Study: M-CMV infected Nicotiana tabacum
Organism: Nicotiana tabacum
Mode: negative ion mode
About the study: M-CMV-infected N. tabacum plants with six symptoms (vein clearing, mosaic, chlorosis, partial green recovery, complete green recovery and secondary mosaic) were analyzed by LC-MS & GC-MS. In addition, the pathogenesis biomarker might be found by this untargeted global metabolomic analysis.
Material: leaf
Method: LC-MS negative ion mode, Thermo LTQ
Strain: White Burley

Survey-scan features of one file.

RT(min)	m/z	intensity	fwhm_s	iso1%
2.94	636.3	4.3e3	2	33
2.94	634.3	4.0e3	2	27
2.94	244.9	3.6e3	2	-
2.94	236.1	3.3e3	2	-
2.94	385.2	3.3e3	3	25
2.94	841.1	3.2e3	4	61
2.94	600.1	3.1e3	2	38
2.94	293.2	3.0e3	2	-
2.94	260.9	2.9e3	3	-
2.94	843.1	2.8e3	2	27
2.94	243.2	2.6e3	3	-
2.94	822.9	2.3e3	2	43
2.94	261.9	2.3e3	2	-
2.94	378.2	2.1e3	3	-
2.94	451.1	2.0e3	3	-
2.94	839.1	1.9e3	2	50
2.94	642.1	1.7e3	2	-
2.94	108.0	1.7e3	89	-
2.94	305.2	1.7e3	2	-
2.94	363.4	1.5e3	2	-
2.94	638.2	1.4e3	4	-
2.94	602.2	1.4e3	2	-
2.94	272.2	1.3e3	3	-
2.94	453.1	1.2e3	3	-
2.94	506.2	1.0e3	6	-
2.94	441.2	1.0e3	2	-
2.94	859.2	8.0e2	7	-
2.94	238.1	7.6e2	2	-
2.94	463.3	6.8e2	3	-
2.94	467.6	5.2e3	3	-
2.94	284.1	4.9e3	3	19
2.94	261.1	4.3e3	4	-
2.94	437.1	2.9e3	3	24
2.94	259.0	2.8e3	3	-
2.94	439.1	2.7e3	3	18
2.94	216.1	2.5e3	2	-
2.94	300.1	1.6e3	2	-
2.94	373.1	9.8e2	4	-
2.94	542.2	8.5e2	3	-
2.94	454.2	8.2e2	3	-
2.94	491.4	7.7e2	6	-
2.94	455.3	7.6e2	6	-
2.94	496.4	7.4e2	18	-
2.95	132.2	6.5e3	13	-
2.95	470.1	3.6e3	2	-
2.95	469.2	2.8e3	3	-
2.95	347.3	1.7e3	2	-
2.95	407.3	1.5e3	1	-
2.95	313.0	1.4e3	5	-
2.95	319.4	1.0e3	4	-
2.95	709.3	9.9e2	2	-
2.95	726.4	9.5e2	4	-
2.95	361.5	8.3e2	3	-
2.95	360.3	7.6e2	2	-
2.96	350.4	1.0e3	5	-
2.96	322.2	8.9e2	1	-
2.97	724.3	1.3e3	2	-
2.98	533.1	1.1e3	2	-
2.98	280.6	6.9e2	3	-
2.98	414.4	2.7e3	3	-
2.98	854.6	1.5e3	2	-
2.98	519.2	1.3e3	2	46
2.98	340.1	1.1e3	2	-
2.98	303.2	9.5e2	3	-
2.98	391.3	8.0e2	4	-
2.98	670.2	7.0e2	4	-
2.99	855.3	5.8e3	2	50
2.99	429.2	1.7e3	3	-
2.99	593.2	1.5e3	4	55
2.99	479.3	1.2e3	2	-
2.99	377.0	8.6e2	3	-
3.00	293.2	1.7e3	2	-
3.00	659.2	8.9e2	3	-
3.01	291.1	1.4e3	4	-
3.02	236.5	1.5e3	4	-
3.02	353.2	1.0e3	4	-
3.02	459.3	7.7e2	3	-
3.03	347.0	7.6e2	5	-
3.03	341.1	2.0e3	2	24
3.03	449.2	1.9e3	5	-
3.03	224.1	1.1e3	8	-
3.03	482.3	6.9e2	10	-
3.04	227.1	6.4e3	3	-
3.04	375.0	3.4e3	2	-
3.04	357.3	2.7e3	3	29
3.04	397.2	2.0e3	2	35
3.04	871.4	1.8e3	1	57
3.04	477.2	1.3e3	2	-
3.04	413.3	7.8e2	10	-
3.05	215.2	3.4e3	2	25
3.05	477.4	6.8e2	4	-
3.06	250.9	2.7e3	3	-
3.06	680.8	1.7e3	2	-
3.06	372.3	7.9e2	6	-
3.06	371.1	6.7e2	8	-
3.07	236.9	1.4e3	9	-
3.07	821.2	1.4e3	2	-
3.07	836.5	1.1e3	2	65
3.07	478.3	8.4e2	7	-
3.07	370.1	8.2e2	2	-
3.07	260.6	6.7e2	5	-
3.07	485.3	2.9e3	2	42
3.07	404.3	9.0e2	9	-
3.07	359.3	8.6e2	4	-
3.07	312.7	7.1e2	4	-
3.07	577.6	7.0e2	5	-
3.08	350.2	5.0e3	3	25
3.08	684.3	2.7e3	2	-
3.08	111.1	2.5e3	14	-
3.08	315.2	1.6e3	3	-
3.08	551.3	1.6e3	2	58
3.08	670.3	1.5e3	3	56
3.08	263.1	1.2e3	3	-
3.08	507.4	8.1e2	6	-
3.08	486.6	7.9e2	4	-
3.08	706.7	7.8e2	3	63
3.08	369.1	7.0e2	7	-
3.08	240.0	6.9e2	5	-
3.08	234.6	6.7e2	6	-
3.09	716.4	5.2e3	2	-
3.09	708.5	1.5e3	2	43
3.09	746.3	9.6e2	3	-
3.09	220.2	7.9e2	10	-
3.09	667.4	6.8e2	4	-
3.10	725.4	1.9e3	2	50
3.10	403.2	1.7e3	4	-
3.10	724.3	1.5e3	2	-
3.10	445.3	1.4e3	3	-
3.10	421.1	1.1e3	4	-
3.10	362.2	8.7e2	3	-
3.10	267.1	8.5e2	9	-
3.10	786.2	7.1e2	6	-
3.11	319.5	1.1e3	7	-
3.11	417.3	1.0e3	4	-
3.11	437.3	9.9e2	2	-
3.11	278.3	9.0e2	6	-
3.11	428.7	7.5e2	4	-
3.11	712.4	7.1e2	5	51
3.11	329.0	1.3e3	3	-
3.11	238.9	1.2e3	12	-
3.12	222.3	1.6e3	5	-
3.12	481.2	1.6e3	6	-
3.13	485.2	2.8e3	2	-
3.13	229.0	2.1e3	9	-
3.13	435.4	1.2e3	2	-
3.14	479.3	3.8e3	2	38
3.14	430.2	3.3e3	2	-
3.14	448.1	1.3e3	6	-
3.14	470.9	1.2e3	2	-
3.14	450.2	1.1e3	2	-
3.14	192.4	1.1e3	6	-
3.14	523.3	9.7e2	4	-
3.14	409.3	8.8e2	3	-
3.14	266.8	7.6e2	2	-
3.15	214.2	4.1e3	2	-
3.15	225.0	3.3e3	6	-
3.15	869.4	2.9e3	2	-
3.15	206.9	2.9e3	4	-
3.15	254.3	2.3e3	4	-
3.15	566.9	1.2e3	3	-
3.15	317.5	9.4e2	11	-
3.15	261.2	9.4e2	7	-
3.15	853.4	8.9e2	3	69
3.15	448.5	8.3e2	7	-
3.15	555.2	7.3e2	5	-
3.15	592.5	7.2e2	2	-
3.16	401.1	8.0e2	9	-
3.16	433.4	7.3e2	9	-
3.16	300.3	1.3e3	3	-
3.16	361.3	1.3e3	3	-
3.16	393.4	9.7e2	4	-
3.16	391.2	9.2e2	6	-
3.17	752.0	5.3e3	2	36
3.17	779.9	4.5e3	2	45
3.17	335.3	3.0e3	3	17
3.17	86.4	2.8e3	4	-
3.17	150.1	2.8e3	74	-
3.17	305.1	2.6e3	3	-
3.17	429.2	2.5e3	2	-
3.17	527.1	1.4e3	2	36
3.17	749.9	1.4e3	3	-
3.17	776.0	1.4e3	3	-
3.17	424.1	1.2e3	2	-
3.17	422.1	1.1e3	3	-
3.17	425.2	9.8e2	3	-
3.17	529.1	7.6e2	3	-
3.17	174.3	7.5e2	4	-
3.17	371.3	7.4e2	6	-
3.17	503.5	6.7e2	2	-
3.18	484.3	6.3e3	2	-
3.18	716.3	6.0e3	3	39
3.18	328.0	5.8e3	3	29
3.18	777.9	5.7e3	2	-
3.18	325.9	5.2e3	3	-
3.18	754.1	5.2e3	2	41
3.18	511.1	3.8e3	2	28
3.18	507.2	3.6e3	2	43
3.18	756.1	3.0e3	2	33
3.18	279.9	2.9e3	2	-
3.18	287.8	2.9e3	2	-
3.18	303.7	2.6e3	2	-
3.18	289.9	2.6e3	2	-
3.18	684.4	2.3e3	2	-
3.18	770.1	1.5e3	2	32
3.18	773.8	1.5e3	5	-
3.18	316.1	1.4e3	3	-
3.18	768.0	1.3e3	3	-
3.18	303.1	1.2e3	3	-
3.18	302.0	1.2e3	3	-
3.18	314.0	1.2e3	3	-
3.18	289.0	1.1e3	2	-
3.18	307.0	1.1e3	3	-
3.18	541.0	1.1e3	3	-
3.18	521.1	9.7e2	2	-
3.18	290.9	9.0e2	7	-
3.18	772.1	7.4e2	2	-
3.18	355.1	6.8e2	2	-
3.18	673.2	3.3e3	2	32
3.18	625.1	2.5e3	1	-
3.18	939.6	2.4e3	3	77
3.18	627.1	2.0e3	2	55
3.18	600.2	1.3e3	4	-
3.18	223.1	1.3e3	3	-
3.18	542.9	8.6e2	4	-
3.18	526.2	8.3e2	5	-
3.18	428.2	8.3e2	4	-
3.18	525.3	7.8e2	4	-
3.19	381.8	3.2e3	1	-
3.19	350.2	2.8e3	1	19
3.19	709.4	1.4e3	3	39
3.19	656.1	7.2e2	4	-
3.20	226.1	5.4e3	2	-
3.20	839.4	4.4e3	2	55
3.20	725.5	3.0e3	1	44
3.20	228.2	2.2e3	3	-
3.20	457.1	1.6e3	2	-
3.20	670.2	1.4e3	1	-
3.20	723.4	1.3e3	3	69
3.21	442.4	1.2e3	4	-
3.21	411.1	8.5e2	2	-
3.21	412.1	7.3e2	2	-
3.21	443.4	6.9e2	2	-
3.22	684.4	1.9e3	2	49
3.22	313.1	1.6e3	2	-
3.22	321.2	1.5e3	2	-
3.22	451.1	1.5e3	3	-
3.22	357.3	1.4e3	3	-
3.22	686.3	9.8e2	3	-
3.22	616.4	7.2e2	3	-
3.22	252.2	6.8e2	3	-
3.23	405.2	1.6e3	2	30
3.23	311.2	1.0e3	3	-
3.23	594.4	7.6e2	6	-
3.23	467.3	1.4e3	2	47
3.23	556.1	1.0e3	3	-
3.23	760.5	1.0e3	3	-
3.24	720.4	1.8e3	3	59
3.24	465.1	1.2e3	2	-
3.24	398.3	9.9e2	2	-
3.24	983.4	9.1e2	4	-
3.24	613.4	8.5e2	2	-
3.24	423.3	7.6e2	3	-
3.25	598.1	5.2e3	3	24
3.25	571.2	2.6e3	4	45
3.25	557.2	1.7e3	5	52
3.25	348.6	1.6e3	4	-
3.25	657.4	1.5e3	2	37
3.25	315.1	1.3e3	5	-
3.25	693.4	1.2e3	3	51
3.25	981.3	1.0e3	3	-
3.25	573.2	9.8e2	4	-
3.25	388.2	6.9e2	2	-
3.26	413.3	2.4e3	2	40
3.26	523.3	1.0e3	5	-
3.26	456.5	7.2e2	11	-
3.27	382.0	4.3e3	2	-
3.27	731.1	2.9e3	3	34
3.27	871.4	1.2e3	7	64
3.27	595.1	7.9e2	5	-
3.27	422.9	7.5e2	4	-
3.27	451.3	1.7e3	5	-
3.27	671.2	8.6e2	6	66
3.27	730.2	7.7e2	6	-
3.27	346.9	7.2e2	2	-
3.29	482.2	7.5e2	5	-
3.30	907.0	1.2e3	4	44
3.30	577.2	1.1e3	4	-
3.30	353.2	8.8e2	3	-
3.30	292.5	7.4e2	8	-
3.30	579.4	6.7e2	4	-
3.31	475.2	1.8e3	4	-
3.31	209.1	1.5e3	4	-
3.31	577.6	1.1e3	8	-
3.31	174.1	8.6e2	9	-
3.31	723.3	7.4e2	7	-
3.31	473.3	7.1e2	7	-
3.32	521.1	6.6e3	1	-
3.32	518.8	2.9e3	2	-
3.32	98.1	2.5e3	63	-
3.32	425.2	1.5e3	4	-
3.32	502.4	9.5e2	5	-
3.32	563.3	7.8e2	4	-
3.32	501.8	7.3e2	3	-
3.32	593.3	7.0e2	15	-
3.32	381.2	2.9e3	2	37
3.32	417.3	2.3e3	2	-
3.33	837.4	5.0e3	2	42
3.33	429.1	2.5e3	2	-
3.33	680.9	2.0e3	2	-
3.33	805.4	1.9e3	3	60
3.33	421.3	1.2e3	3	-
3.33	274.9	8.0e2	11	-
3.33	330.2	7.8e2	3	-
3.33	316.4	7.6e2	4	-
3.34	379.3	1.1e3	3	-
3.34	400.2	7.7e2	10	-
3.34	300.9	6.9e2	12	-
3.35	111.2	2.6e3	2	-
3.35	401.2	2.1e3	3	-
3.35	437.2	8.4e2	6	-
3.35	465.2	8.3e2	3	-
3.36	415.2	2.5e3	3	40
3.36	476.2	1.6e3	3	-
3.36	698.4	1.4e3	3	-
3.36	720.5	7.5e2	5	-
3.36	259.0	7.4e2	10	-
3.36	441.4	3.4e3	2	29
3.36	215.0	1.7e3	3	-
3.36	449.2	1.2e3	4	-
3.37	341.2	1.5e3	3	-
3.37	322.2	9.7e2	2	-
3.37	578.2	8.0e2	9	-
3.37	607.0	7.3e2	10	-
3.37	387.0	7.0e2	20	-
3.37	356.4	6.9e2	6	-
3.37	507.5	6.7e2	7	-
3.38	417.3	6.4e3	2	25
3.38	520.9	5.0e3	2	-
3.38	249.1	2.5e3	3	-
3.38	419.4	1.9e3	2	29
3.38	208.1	1.8e3	4	-
3.39	197.0	2.6e3	4	-
3.39	385.1	1.6e3	3	-
3.39	270.2	8.9e2	16	-
3.39	196.1	7.8e2	9	-
3.39	686.5	7.8e2	7	70
3.39	480.3	7.0e2	6	-
3.40	431.1	4.5e3	2	40
3.40	285.1	1.2e3	2	-
3.40	265.2	1.1e3	5	-
3.40	625.3	1.0e3	1	60
3.40	366.3	8.2e2	11	-
3.40	447.2	7.3e2	2	-
3.40	671.4	7.3e2	3	-
3.40	667.5	7.1e2	4	-
3.41	222.9	4.2e3	3	-
3.41	251.0	1.9e3	20	-
3.41	825.4	1.5e3	3	56
3.41	273.0	9.6e2	5	-
3.41	685.3	9.3e2	4	-
3.41	372.4	8.9e2	8	-
3.41	240.0	1.3e3	2	-
3.41	204.2	8.1e2	13	-
3.41	540.4	6.8e2	6	-
3.42	885.3	8.0e2	3	-
3.43	819.2	1.9e3	3	65
3.43	954.0	8.1e2	4	-
3.43	572.5	6.8e2	7	-
3.44	463.3	1.7e3	2	-
3.44	488.5	1.3e3	4	-
3.44	344.3	9.7e2	13	-
3.44	282.2	9.0e2	3	-
3.44	439.2	8.7e2	5	-
3.44	314.4	7.6e2	3	-
3.45	569.4	1.5e3	3	28
3.45	263.0	1.4e3	2	-
3.45	220.2	9.9e2	17	-
3.45	298.2	8.4e2	4	-
3.45	243.0	5.0e3	3	-
3.45	245.0	4.9e3	2	-
3.45	532.8	1.1e3	4	-
3.45	717.3	8.2e2	1	-
3.45	459.0	7.4e2	8	-
3.45	489.4	7.3e2	12	-
3.46	836.5	1.4e3	2	-
3.46	598.1	1.2e3	2	-
3.46	307.1	1.1e3	6	-
3.46	479.3	9.1e2	1	-
3.46	278.4	9.0e2	6	-
3.47	343.2	3.6e3	4	-
3.47	111.1	2.8e3	9	-
3.47	221.1	1.6e3	3	-
3.47	816.3	1.0e3	2	-
3.47	611.3	7.7e2	9	-
3.48	317.3	2.8e3	2	-
3.48	954.2	2.8e3	2	-
3.48	508.3	1.3e3	3	53
3.48	404.2	1.1e3	5	39
3.48	476.7	1.0e3	4	-
3.48	477.6	7.2e2	3	-
